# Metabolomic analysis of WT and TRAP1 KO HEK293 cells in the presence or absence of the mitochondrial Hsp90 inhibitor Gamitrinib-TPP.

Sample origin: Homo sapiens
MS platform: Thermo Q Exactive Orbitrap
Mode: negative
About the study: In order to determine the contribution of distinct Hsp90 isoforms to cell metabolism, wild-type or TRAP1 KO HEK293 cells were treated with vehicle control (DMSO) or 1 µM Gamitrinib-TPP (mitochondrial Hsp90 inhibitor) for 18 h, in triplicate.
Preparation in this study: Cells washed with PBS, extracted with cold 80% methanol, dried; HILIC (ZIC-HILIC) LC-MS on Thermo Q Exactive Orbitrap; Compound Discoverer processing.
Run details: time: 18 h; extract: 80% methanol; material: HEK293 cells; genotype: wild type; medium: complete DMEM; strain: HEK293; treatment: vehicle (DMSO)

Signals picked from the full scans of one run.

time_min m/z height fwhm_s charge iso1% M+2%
12.27 256.044 2.4e5 11 - - -
12.27 174.027 1.4e5 11 - - -
12.27 425.984 1.3e5 9 1 22 -
12.27 101.061 1.2e5 491 - - -
12.27 174.056 1.2e5 10 - - -
12.27 348.006 8.8e4 10 - - -
12.27 171.103 6.8e4 420 - - -
12.27 325.045 4.8e4 6 - - -
12.27 393.053 4.3e4 5 - - -
12.27 253.982 3.7e4 6 - - -
12.27 185.057 3.6e4 35 - - -
12.27 154.995 3.2e4 6 - - -
12.27 161.036 2.8e4 16 - - -
12.29 78.959 3.9e5 5 - - -
12.29 207.045 1.6e5 14 - - -
12.29 371.071 1.3e5 8 - - -
12.29 232.000 7.7e4 9 - - -
12.29 412.074 5.9e4 9 - - -
12.29 166.054 4.3e4 28 - - -
12.29 368.036 4.3e4 5 - - -
12.29 163.040 3.9e4 168 - - -
12.29 194.989 3.8e4 51 - - -
12.31 175.038 4.0e5 16 - - -
12.31 243.042 2.9e5 15 - - -
12.31 138.020 2.4e5 405 - - -
12.31 407.059 1.5e5 9 - - -
12.31 237.055 7.7e4 17 - - -
12.31 476.060 6.3e4 6 - - -
12.31 315.981 4.3e4 8 - - -
12.31 404.024 3.8e4 5 - - -
12.31 396.016 3.6e4 5 - - -
12.31 89.022 2.9e4 12 - - -
12.33 253.050 1.9e5 17 - - -
12.33 454.078 1.4e5 16 - - -
12.33 248.984 1.0e5 24 - - -
12.33 260.023 5.7e4 19 - - -
12.33 140.047 3.0e4 15 - - -
12.35 314.014 1.5e5 22 - - -
12.35 618.100 8.0e4 7 - - -
12.35 171.041 6.1e4 30 - - -
12.35 197.097 6.1e4 97 - - -
12.35 256.992 5.4e4 31 - - -
12.35 393.095 5.3e4 17 - - -
12.35 444.050 4.5e4 15 - - -
12.35 182.045 3.1e4 10 - - -
12.35 139.999 2.9e4 7 - - -
12.35 288.084 2.9e4 9 - - -
12.37 346.055 2.5e5 10 - - -
12.37 173.982 2.0e5 11 - - -
12.37 385.077 1.8e5 10 - - -
12.37 393.074 9.8e4 9 - - -
12.37 382.042 9.4e4 10 - - -
12.37 313.045 9.0e4 17 - - -
12.37 244.982 8.4e4 215 - - -
12.37 221.051 5.1e4 11 - - -
12.37 142.015 4.6e4 56 - - -
12.37 640.081 4.1e4 6 - - -
12.37 307.997 4.0e4 13 - - -
12.39 98.025 4.6e5 414 - - -
12.39 349.089 2.1e5 10 - - -
12.39 135.045 1.4e5 9 - - -
12.39 140.012 1.0e5 27 - - -
12.39 189.040 6.8e4 39 - - -
12.39 311.977 6.8e4 15 - - -
12.39 665.119 6.6e4 12 - - -
12.39 679.174 6.4e4 6 - - -
12.39 222.059 5.3e4 16 - - -
12.39 876.167 5.2e4 6 - - -
12.39 521.024 3.3e4 7 - - -
12.39 119.031 3.0e4 41 - - -
12.41 654.089 3.1e5 15 1 17 -
12.41 481.031 7.9e4 12 - - -
12.41 292.019 4.5e4 12 - - -
12.41 604.133 3.1e4 11 - - -
12.43 120.038 2.1e5 492 - - -
12.43 676.073 1.1e5 17 - - -
12.43 124.004 1.0e5 397 - - -
12.43 291.084 6.0e4 10 - - -
12.43 134.028 4.7e4 20 - - -
12.43 145.087 4.1e4 70 - - -
12.43 517.112 4.1e4 17 - - -
12.43 519.041 3.5e4 16 - - -
12.43 301.027 2.8e4 8 - - -
12.45 211.026 4.3e5 13 - - -
12.45 289.995 3.0e5 12 - - -
12.45 273.038 2.9e5 16 - - -
12.45 865.137 2.2e5 12 1 23 -
12.45 124.040 2.0e5 122 - - -
12.45 221.025 1.6e5 64 - - -
12.45 403.054 8.0e4 8 - - -
12.45 193.015 5.0e4 10 - - -
12.45 186.041 4.6e4 23 - - -
12.45 118.030 3.0e4 11 - - -
12.45 119.039 3.0e4 12 - - -
12.45 156.042 2.8e4 7 - - -
12.47 344.039 2.8e5 11 1 12 -
12.47 843.154 2.4e5 11 1 21 -
12.47 887.118 7.9e4 13 - - -
12.47 501.031 6.3e4 11 - - -
12.47 643.137 5.1e4 11 - - -
